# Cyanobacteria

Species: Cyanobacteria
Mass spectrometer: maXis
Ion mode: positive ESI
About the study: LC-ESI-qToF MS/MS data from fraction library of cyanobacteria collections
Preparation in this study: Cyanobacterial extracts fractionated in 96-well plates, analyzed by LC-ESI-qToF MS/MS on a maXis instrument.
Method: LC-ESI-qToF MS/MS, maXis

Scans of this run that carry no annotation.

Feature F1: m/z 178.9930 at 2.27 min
73.0249 [95]
97.9953 [115]
101.0011 [999]
102.9967 [99]
113.9279 [70]
117.0025 [105]
132.0024 [76]
134.9514 [51]
134.9795 [103]
137.9595 [97]
137.9969 [88]
139.0250 [84]
150.0219 [97]
153.9492 [76]
159.9690 [76]
162.9748 [158]
163.9677 [103]
176.9655 [95]

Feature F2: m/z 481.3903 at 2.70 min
131.0645 [603]
136.0126 [682]
174.0291 [935]
203.8851 [729]
218.9476 [571]
243.8618 [603]
254.9251 [999]
278.8338 [555]
284.0412 [714]
309.0106 [587]
341.2446 [555]
362.8852 [587]
389.3887 [650]
421.2049 [555]
423.2492 [618]
441.2922 [650]
443.0929 [587]
457.9376 [603]
479.1310 [888]
479.1920 [761]
479.3140 [555]

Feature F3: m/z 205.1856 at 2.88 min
121.0029 [45]
145.0529 [44]
162.9718 [104]
178.1198 [999]
179.1224 [207]
203.0576 [55]

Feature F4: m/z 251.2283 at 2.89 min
95.0784 [876]
119.0844 [719]
121.0642 [946]
133.0630 [648]
133.1020 [771]
138.0296 [771]
158.9591 [771]
172.0789 [736]
182.0600 [859]
183.0790 [911]
184.0981 [666]
189.0992 [999]
193.9124 [771]
202.0735 [701]
207.1368 [806]
211.9411 [736]
233.0801 [789]
235.1168 [981]
244.1413 [894]
249.1172 [999]
249.1567 [526]

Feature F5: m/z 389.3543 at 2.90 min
101.0603 [54]
133.0887 [67]
136.9744 [97]
138.9710 [51]
140.1440 [45]
148.0833 [42]
149.0224 [72]
173.0146 [48]
173.1298 [44]
178.1285 [85]
204.1038 [53]
205.1301 [999]
206.1346 [202]
207.1311 [41]
217.1170 [53]
223.1364 [45]
250.9755 [43]
255.0108 [48]
258.1310 [58]
259.1711 [42]
327.0022 [44]
349.6652 [53]
371.0916 [58]
387.2006 [46]
387.2407 [47]

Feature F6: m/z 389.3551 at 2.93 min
205.1299 [999]
206.1336 [170]

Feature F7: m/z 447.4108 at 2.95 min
97.0598 [586]
128.0588 [533]
140.9577 [519]
158.9602 [573]
172.1022 [493]
173.0223 [666]
205.1329 [999]
215.1072 [652]
221.1106 [626]
237.1468 [493]
242.9269 [573]
263.1387 [652]
265.1546 [839]
267.0685 [599]
267.1563 [519]
273.0162 [706]
278.0265 [652]
283.0991 [519]
310.9403 [679]
325.1227 [559]
331.1564 [613]
364.1174 [786]
368.1723 [613]
381.0502 [573]
387.0592 [559]
399.6636 [772]
445.1240 [652]
445.2350 [626]

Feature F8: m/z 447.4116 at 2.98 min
109.0246 [874]
138.0903 [811]
156.9857 [546]
173.0720 [593]
175.0409 [858]
175.0804 [968]
180.1079 [593]
187.1096 [546]
193.1206 [577]
203.0674 [733]
243.9328 [593]
265.1373 [999]
267.1564 [625]
272.0111 [686]
291.0927 [827]
301.1833 [640]
328.1939 [609]
336.9059 [749]
366.1821 [625]
382.1892 [577]
401.2485 [609]
445.2477 [749]

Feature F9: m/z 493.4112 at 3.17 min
155.0313 [124]
159.1148 [137]
161.1300 [126]
175.1465 [124]
183.0284 [178]
189.1596 [138]
205.1573 [138]
211.1483 [126]
273.2198 [349]
274.2259 [129]
275.2349 [271]
276.2449 [137]
331.1944 [149]
335.1658 [192]
403.2242 [153]
411.2537 [249]
413.2603 [159]
421.2376 [249]
429.2603 [335]
430.2665 [216]
439.2469 [684]
441.2544 [192]
457.2555 [708]
458.2623 [441]
459.2646 [175]
475.2688 [999]
476.2770 [401]
491.2055 [137]

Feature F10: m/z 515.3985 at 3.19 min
110.0703 [148]
135.0398 [167]
151.0352 [161]
162.9910 [148]
267.1082 [164]
279.0981 [183]
289.2224 [161]
297.2431 [151]
326.1647 [183]
330.1441 [154]
367.2003 [161]
381.1666 [244]
410.4529 [174]
435.2483 [296]
437.1822 [154]
444.1535 [174]
464.2229 [174]
480.2419 [225]
481.2722 [161]
485.1037 [193]
485.2308 [154]
497.2487 [999]
498.2555 [257]
499.0069 [157]
499.2466 [180]
512.2268 [421]
512.2639 [193]
513.2441 [758]

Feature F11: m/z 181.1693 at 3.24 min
97.9661 [131]
101.0023 [999]
101.0264 [220]
102.0027 [220]
102.9333 [220]
102.9939 [258]
109.0601 [174]
109.0975 [230]
112.9510 [202]
113.9629 [258]
113.9854 [197]
119.0932 [249]
121.0993 [197]
135.0768 [169]
135.1185 [295]
140.9949 [417]
141.9587 [183]
148.0834 [178]
149.0924 [197]
154.0777 [216]
156.1343 [206]
157.1357 [244]
159.9643 [244]
162.9782 [178]
163.1112 [399]
164.1106 [188]

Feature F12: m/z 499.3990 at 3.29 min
151.0817 [283]
170.2154 [205]
182.0174 [228]
187.1455 [210]
207.0999 [228]
215.0845 [283]
216.0719 [224]
219.0921 [224]
220.0710 [205]
226.0950 [237]
248.1470 [237]
258.1570 [219]
265.0602 [224]
277.1398 [237]
281.1147 [406]
282.1205 [383]
299.1536 [242]
337.1808 [233]
351.2116 [219]
365.1698 [306]
380.1973 [210]
419.2297 [306]
464.2545 [274]
464.2960 [219]
481.2560 [228]
488.1414 [265]
497.2454 [999]
497.2947 [798]
